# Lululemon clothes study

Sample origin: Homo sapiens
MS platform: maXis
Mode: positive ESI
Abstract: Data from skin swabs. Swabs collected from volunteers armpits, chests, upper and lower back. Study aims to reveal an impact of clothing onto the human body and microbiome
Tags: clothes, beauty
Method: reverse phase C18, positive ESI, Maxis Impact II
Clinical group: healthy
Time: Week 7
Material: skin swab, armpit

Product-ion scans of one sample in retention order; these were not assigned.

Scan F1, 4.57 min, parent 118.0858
{"peak_list": [[116.968,16],[118.036,24],[118.086,100],[118.121,14]]}

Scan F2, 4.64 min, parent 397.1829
{"peak_list": [[154.026,11],[185.109,14],[211.126,15],[256.179,14],[283.861,12],[337.100,11],[353.077,12],[361.368,13],[383.257,12],[397.184,100]]}

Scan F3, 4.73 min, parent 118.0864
{"peak_list": [[118.071,15],[118.088,100]]}

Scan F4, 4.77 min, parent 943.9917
{"peak_list": [[457.267,15],[688.937,18],[710.222,15],[735.660,16],[752.669,20],[828.474,14],[875.024,18],[899.510,14],[941.781,15],[943.994,100]]}

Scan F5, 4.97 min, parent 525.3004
{"peak_list": [[187.150,38],[188.074,22],[329.244,24],[349.363,23],[395.909,20],[396.865,21],[422.274,32],[498.819,20],[502.966,23],[525.296,100]]}

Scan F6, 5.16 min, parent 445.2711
{"peak_list": [[177.030,26],[249.221,30],[256.839,25],[270.916,30],[294.026,27],[381.155,27],[427.261,51],[428.251,42],[428.842,33],[445.275,100]]}

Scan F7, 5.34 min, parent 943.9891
{"peak_list": [[365.262,13],[783.497,20],[814.677,14],[829.723,15],[856.582,15],[883.337,13],[901.439,16],[930.028,17],[940.998,14],[943.992,100]]}

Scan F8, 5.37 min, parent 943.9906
{"peak_list": [[227.128,16],[269.168,21],[341.078,17],[429.125,19],[589.298,21],[595.196,17],[721.671,22],[828.994,19],[870.445,20],[943.993,100]]}

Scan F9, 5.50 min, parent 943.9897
{"peak_list": [[133.083,21],[199.006,25],[285.137,21],[372.207,20],[584.744,21],[644.702,20],[810.080,20],[878.609,21],[910.744,24],[943.992,100]]}

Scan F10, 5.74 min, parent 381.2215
{"peak_list": [[244.961,19],[300.806,22],[313.111,26],[323.199,20],[329.155,23],[341.144,26],[359.135,33],[364.069,23],[375.203,23],[381.226,100]]}

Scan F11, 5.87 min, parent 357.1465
{"peak_list": [[142.936,19],[165.187,19],[246.018,18],[255.879,18],[275.158,19],[293.152,18],[296.298,23],[329.172,18],[355.145,38],[357.147,100]]}

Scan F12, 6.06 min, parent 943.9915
{"peak_list": [[135.122,25],[307.191,18],[339.030,17],[358.146,18],[374.975,18],[695.398,25],[733.038,17],[745.404,18],[846.600,17],[943.996,100]]}

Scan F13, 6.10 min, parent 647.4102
{"peak_list": [[93.068,41],[163.108,25],[163.149,22],[179.055,23],[235.201,25],[247.210,23],[267.069,23],[395.185,27],[483.337,22],[647.411,100]]}

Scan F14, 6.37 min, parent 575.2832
{"peak_list": [[133.076,18],[329.043,18],[407.276,25],[412.994,31],[455.336,48],[529.337,21],[537.007,25],[559.350,18],[573.578,20],[575.287,100]]}

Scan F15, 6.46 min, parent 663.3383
{"peak_list": [[227.111,23],[302.884,17],[319.140,17],[330.394,16],[469.734,21],[481.245,16],[501.293,15],[543.380,21],[643.893,15],[663.340,100]]}

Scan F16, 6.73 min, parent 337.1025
{"peak_list": [[80.949,22],[211.060,22],[310.178,20],[317.208,18],[318.173,27],[319.279,17],[326.954,15],[337.105,100]]}

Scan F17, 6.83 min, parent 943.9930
{"peak_list": [[207.142,23],[213.097,19],[469.264,21],[525.245,22],[700.712,21],[751.829,22],[790.768,30],[811.816,22],[843.654,20],[943.989,100]]}

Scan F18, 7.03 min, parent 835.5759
{"peak_list": [[125.064,7],[302.157,6],[349.251,5],[371.159,5],[389.163,7],[678.632,5],[782.723,5],[806.479,5],[831.624,5],[835.575,100]]}

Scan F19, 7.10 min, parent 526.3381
{"peak_list": [[133.085,13],[162.968,13],[177.113,25],[201.087,17],[254.143,15],[359.180,13],[399.090,14],[426.704,14],[523.337,13],[526.342,100]]}

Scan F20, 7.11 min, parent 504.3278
{"peak_list": [[83.084,24],[89.060,21],[97.105,22],[144.076,26],[239.133,22],[375.191,25],[396.223,28],[493.839,24],[501.333,21],[504.328,100]]}

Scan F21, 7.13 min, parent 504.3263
{"peak_list": [[131.081,18],[166.148,14],[215.081,12],[333.187,12],[396.230,13],[460.513,17],[479.295,13],[501.324,20],[501.378,24],[504.330,100]]}

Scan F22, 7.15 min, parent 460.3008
{"peak_list": [[89.060,18],[133.086,32],[144.076,22],[188.099,18],[351.199,32],[366.158,19],[449.308,24],[457.355,29],[457.797,27],[460.305,100]]}

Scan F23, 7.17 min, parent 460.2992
{"peak_list": [[89.061,11],[133.087,10],[232.120,8],[390.957,7],[397.191,6],[449.313,10],[457.291,9],[457.344,8],[458.350,16],[460.302,100]]}

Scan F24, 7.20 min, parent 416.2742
{"peak_list": [[133.086,10],[173.091,10],[177.118,13],[232.136,17],[293.170,16],[413.759,15],[413.790,19],[414.274,12],[414.340,11],[416.275,100]]}

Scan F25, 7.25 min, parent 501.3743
{"peak_list": [[87.044,12],[225.147,12],[353.249,10],[436.864,13],[441.437,11],[450.230,17],[456.829,9],[460.971,11],[499.387,12],[501.377,100]]}

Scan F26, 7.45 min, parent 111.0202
{"peak_list": [[90.505,28],[99.514,51],[100.510,18],[100.827,10],[108.520,100],[108.536,20],[109.018,18]]}

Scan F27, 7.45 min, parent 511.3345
{"peak_list": [[127.116,28],[154.092,29],[181.153,20],[210.147,30],[240.919,19],[284.300,31],[395.232,22],[411.312,19],[508.329,20],[511.335,100]]}

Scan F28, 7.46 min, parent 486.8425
{"peak_list": [[90.063,51],[133.087,100],[177.111,61],[299.273,42],[311.186,43],[373.212,76],[478.325,43],[478.850,42],[485.258,76],[486.838,51]]}

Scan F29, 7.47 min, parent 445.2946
{"peak_list": [[89.060,27],[175.099,35],[304.237,25],[329.692,26],[340.203,25],[391.192,25],[434.809,26],[442.779,32],[443.233,45],[445.295,100]]}

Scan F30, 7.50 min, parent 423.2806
{"peak_list": [[108.959,22],[133.083,27],[195.122,26],[203.017,24],[215.095,29],[273.136,27],[332.174,29],[333.184,23],[398.759,30],[423.284,100]]}

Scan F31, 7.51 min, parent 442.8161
{"peak_list": [[85.093,74],[113.133,74],[117.095,100],[144.078,79],[171.059,69],[267.186,67],[319.168,69],[359.247,67],[361.296,74],[361.345,77]]}

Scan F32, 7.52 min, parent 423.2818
{"peak_list": [[115.112,28],[117.095,14],[121.063,11],[177.115,14],[267.127,11],[289.234,12],[291.222,11],[405.351,13],[420.784,17],[423.280,100]]}

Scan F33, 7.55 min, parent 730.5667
{"peak_list": [[89.060,9],[97.103,9],[133.086,13],[134.087,8],[155.180,14],[255.278,8],[284.187,10],[344.331,12],[713.560,13],[730.570,100]]}

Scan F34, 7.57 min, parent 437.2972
{"peak_list": [[75.047,5],[115.112,15],[173.154,14],[339.286,5],[361.327,6],[384.162,5],[418.847,5],[426.307,7],[434.787,5],[437.297,100]]}

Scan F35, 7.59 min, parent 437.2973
{"peak_list": [[115.113,5],[116.106,4],[161.133,4],[173.154,4],[214.156,4],[232.099,4],[232.201,4],[323.353,5],[434.790,8],[437.300,100]]}

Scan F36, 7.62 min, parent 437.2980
{"peak_list": [[81.031,11],[110.127,15],[115.117,14],[173.159,21],[332.215,15],[370.251,12],[389.219,14],[389.254,11],[415.130,12],[437.303,100]]}

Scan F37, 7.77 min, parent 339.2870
{"peak_list": [[182.889,16],[222.118,18],[267.095,20],[305.211,24],[337.103,16],[337.260,7],[339.286,100]]}

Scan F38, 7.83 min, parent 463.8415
{"peak_list": [[81.030,37],[101.098,43],[115.111,57],[173.154,100],[189.145,23],[243.168,43],[272.193,29],[450.356,25],[452.832,24],[459.185,25]]}

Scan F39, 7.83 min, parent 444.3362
{"peak_list": [[77.060,23],[97.099,23],[116.106,28],[117.092,58],[173.152,21],[175.109,25],[175.135,100],[231.160,22],[254.194,25],[324.819,22]]}

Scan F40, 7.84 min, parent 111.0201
{"peak_list": [[87.005,100],[106.018,90],[111.017,50]]}

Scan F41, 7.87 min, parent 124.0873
{"peak_list": [[123.094,23],[123.795,19],[124.037,20],[124.086,100]]}

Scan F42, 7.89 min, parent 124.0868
{"peak_list": [[99.816,15],[107.058,22],[124.089,100]]}

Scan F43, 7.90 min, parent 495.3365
{"peak_list": [[115.112,10],[115.127,12],[117.088,11],[215.160,10],[233.171,13],[298.806,9],[353.238,12],[408.828,12],[448.743,8],[495.343,100]]}

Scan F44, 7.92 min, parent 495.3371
{"peak_list": [[101.097,7],[115.112,7],[165.062,8],[173.152,19],[175.138,7],[371.238,17],[415.259,7],[434.377,6],[445.314,6],[495.341,100]]}

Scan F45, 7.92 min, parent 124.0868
{"peak_list": [[124.041,24],[124.085,100]]}

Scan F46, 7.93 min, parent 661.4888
{"peak_list": [[117.073,24],[117.091,41],[179.114,17],[186.040,17],[233.080,20],[330.829,18],[447.288,17],[640.492,17],[645.410,21],[661.482,100]]}

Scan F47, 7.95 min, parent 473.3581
{"peak_list": [[101.096,27],[115.110,33],[117.092,100],[135.096,16],[173.152,39],[175.131,31],[176.137,16],[221.110,17],[233.175,24],[291.351,17]]}

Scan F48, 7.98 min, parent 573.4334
{"peak_list": [[284.804,23],[314.077,19],[336.888,17],[389.273,16],[487.307,15],[539.497,16],[547.301,19],[558.605,17],[570.881,17],[573.434,100]]}

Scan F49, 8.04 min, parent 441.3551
{"peak_list": [[107.964,15],[162.912,29],[175.146,22],[193.194,19],[235.061,22],[282.822,36],[306.905,19],[398.653,15],[398.808,17],[441.354,100]]}

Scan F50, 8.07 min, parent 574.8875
{"peak_list": [[82.033,15],[236.176,11],[389.257,10],[436.959,10],[549.498,9],[551.166,10],[554.368,9],[571.905,10],[572.425,10],[574.891,100]]}

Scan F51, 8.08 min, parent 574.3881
{"peak_list": [[157.124,13],[164.119,14],[202.054,14],[233.176,13],[234.868,11],[313.195,10],[314.738,12],[563.894,15],[570.572,10],[574.391,100]]}

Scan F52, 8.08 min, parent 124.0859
{"peak_list": [[123.093,13],[123.948,9],[124.039,13],[124.088,100]]}

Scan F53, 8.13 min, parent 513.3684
{"peak_list": [[81.032,44],[115.111,73],[117.091,95],[173.154,100],[174.156,26],[175.134,32],[231.196,41],[233.174,37],[290.242,21],[331.208,19]]}

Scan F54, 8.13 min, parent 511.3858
{"peak_list": [[81.031,21],[101.096,13],[115.112,100],[117.091,57],[173.154,67],[175.134,39],[214.156,11],[231.195,19],[233.175,19],[291.215,15]]}

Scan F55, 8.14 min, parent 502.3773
{"peak_list": [[115.113,95],[117.091,100],[173.154,90],[175.131,37],[233.175,50],[234.179,20],[268.229,27],[291.214,30],[360.744,20],[367.270,27]]}

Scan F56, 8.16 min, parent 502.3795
{"peak_list": [[115.114,36],[117.091,100],[173.152,38],[174.130,11],[175.133,41],[177.146,14],[233.173,24],[291.213,11],[349.260,10],[425.312,11]]}

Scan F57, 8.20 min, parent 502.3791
{"peak_list": [[115.076,16],[115.113,60],[117.091,100],[118.096,25],[173.154,54],[174.157,17],[175.133,63],[176.138,15],[233.173,40],[291.216,23]]}

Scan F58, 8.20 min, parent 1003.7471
{"peak_list": [[115.112,50],[117.091,30],[173.154,100],[191.166,12],[231.195,67],[249.206,14],[289.235,15],[307.247,11],[465.344,14],[1003.747,19]]}

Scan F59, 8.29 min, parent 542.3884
{"peak_list": [[81.031,39],[99.081,31],[101.096,38],[115.109,56],[117.092,26],[118.098,30],[173.153,100],[175.135,33],[185.136,57],[231.198,28]]}

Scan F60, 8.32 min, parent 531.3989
{"peak_list": [[115.076,34],[115.112,100],[117.092,89],[173.154,61],[174.123,17],[175.135,56],[233.176,24],[251.177,23],[291.215,35],[350.805,16]]}

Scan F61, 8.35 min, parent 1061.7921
{"peak_list": [[115.112,51],[117.091,22],[173.154,100],[174.159,24],[191.164,20],[231.194,46],[249.206,32],[289.238,23],[307.246,18],[1061.786,27]]}

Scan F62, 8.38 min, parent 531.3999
{"peak_list": [[99.081,10],[101.097,13],[115.077,21],[115.112,57],[117.091,100],[118.096,12],[173.154,63],[175.133,86],[233.175,42],[291.214,11]]}

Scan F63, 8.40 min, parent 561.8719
{"peak_list": [[115.112,100],[174.159,38],[281.297,35],[282.296,32],[297.928,30],[331.214,34],[559.367,82],[559.853,52],[560.357,78],[561.873,71]]}

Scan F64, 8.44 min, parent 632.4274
{"peak_list": [[99.089,16],[157.123,22],[209.101,11],[215.169,13],[268.819,12],[273.176,19],[333.144,11],[409.779,11],[451.278,12],[632.427,100]]}

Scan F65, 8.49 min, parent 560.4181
{"peak_list": [[115.078,22],[115.113,58],[117.090,67],[118.092,16],[135.096,17],[173.157,29],[175.133,100],[179.101,9],[233.177,31],[291.218,16]]}

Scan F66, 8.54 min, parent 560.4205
{"peak_list": [[101.096,11],[115.074,13],[115.111,51],[117.091,100],[118.092,13],[173.154,52],[174.156,16],[175.134,54],[233.175,29],[291.217,12]]}

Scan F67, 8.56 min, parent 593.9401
{"peak_list": [[115.114,42],[173.155,75],[173.183,35],[181.126,40],[233.180,41],[249.055,41],[588.363,35],[588.392,55],[590.890,100],[591.393,44]]}

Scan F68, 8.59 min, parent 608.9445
{"peak_list": [[116.114,56],[173.153,100],[187.109,56],[243.178,60],[256.169,54],[301.210,65],[301.728,54],[307.250,56],[371.094,63],[600.446,65]]}

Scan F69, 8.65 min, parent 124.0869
{"peak_list": [[105.958,10],[124.086,100]]}

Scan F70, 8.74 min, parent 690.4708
{"peak_list": [[236.994,12],[311.182,10],[386.801,12],[431.084,10],[447.305,10],[611.424,45],[611.921,21],[612.426,16],[687.999,15],[690.469,100]]}

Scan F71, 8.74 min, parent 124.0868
{"peak_list": [[110.154,5],[124.089,100]]}

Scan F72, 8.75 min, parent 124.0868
{"peak_list": [[120.986,4],[124.087,100]]}

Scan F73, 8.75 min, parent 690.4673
{"peak_list": [[83.088,10],[120.066,6],[206.128,7],[600.348,7],[611.429,19],[611.935,17],[669.440,8],[679.468,8],[686.425,7],[690.472,100]]}

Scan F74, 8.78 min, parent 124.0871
{"peak_list": [[106.067,6],[124.087,100]]}

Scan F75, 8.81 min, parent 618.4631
{"peak_list": [[115.074,15],[115.111,54],[116.116,25],[117.091,100],[173.154,44],[174.151,16],[175.133,53],[233.170,39],[247.044,15],[291.214,21]]}

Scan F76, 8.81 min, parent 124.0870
{"peak_list": [[123.090,28],[123.970,11],[124.086,100],[124.201,5]]}

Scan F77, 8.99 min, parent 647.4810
{"peak_list": [[115.113,71],[117.091,100],[173.155,75],[174.160,15],[175.132,70],[176.139,14],[231.199,20],[233.175,42],[309.230,12],[349.251,14]]}

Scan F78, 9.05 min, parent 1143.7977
{"peak_list": [[492.269,24],[668.969,39],[669.467,100],[669.967,21],[670.473,22],[670.944,17],[695.544,16],[1014.255,19],[1069.701,17],[1141.410,19]]}

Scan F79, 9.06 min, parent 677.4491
{"peak_list": [[117.092,28],[173.155,63],[175.133,15],[231.206,14],[233.170,18],[305.086,29],[311.063,15],[674.488,17],[675.449,32],[677.451,100]]}

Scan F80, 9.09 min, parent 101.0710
{"peak_list": [[101.050,18],[101.071,100],[101.296,11]]}

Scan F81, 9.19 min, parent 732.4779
{"peak_list": [[115.110,5],[117.095,5],[612.931,5],[698.486,100],[698.988,55],[699.489,31],[699.992,9],[700.486,6],[715.439,5],[729.448,5]]}

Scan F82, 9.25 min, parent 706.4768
{"peak_list": [[101.127,23],[115.112,25],[167.130,24],[173.151,27],[232.196,23],[305.208,24],[443.280,24],[468.871,25],[579.349,24],[706.477,100]]}

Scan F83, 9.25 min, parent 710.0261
{"peak_list": [[115.111,100],[117.090,58],[173.157,40],[175.132,32],[185.134,36],[704.988,32],[706.473,88],[706.972,43],[707.477,56],[708.471,32]]}

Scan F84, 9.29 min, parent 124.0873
{"peak_list": [[107.057,7],[124.087,100]]}

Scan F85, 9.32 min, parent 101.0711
{"peak_list": [[100.073,27],[101.071,100],[101.107,27]]}

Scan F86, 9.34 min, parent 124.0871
{"peak_list": [[80.266,15],[124.086,100]]}

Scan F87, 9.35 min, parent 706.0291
{"peak_list": [[115.111,95],[117.090,100],[135.105,33],[173.153,77],[174.155,43],[175.133,80],[231.199,28],[233.178,46],[291.219,77],[408.296,45]]}

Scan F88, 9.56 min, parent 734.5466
{"peak_list": [[97.063,23],[101.096,22],[115.112,71],[117.090,100],[173.154,36],[175.135,69],[231.196,19],[233.178,44],[291.219,23],[394.244,21]]}

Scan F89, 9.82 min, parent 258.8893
{"peak_list": [[90.977,100],[190.975,26],[191.054,20],[214.756,5],[257.100,28]]}

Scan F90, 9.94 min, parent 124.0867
{"peak_list": [[84.080,11],[107.066,9],[124.089,100]]}
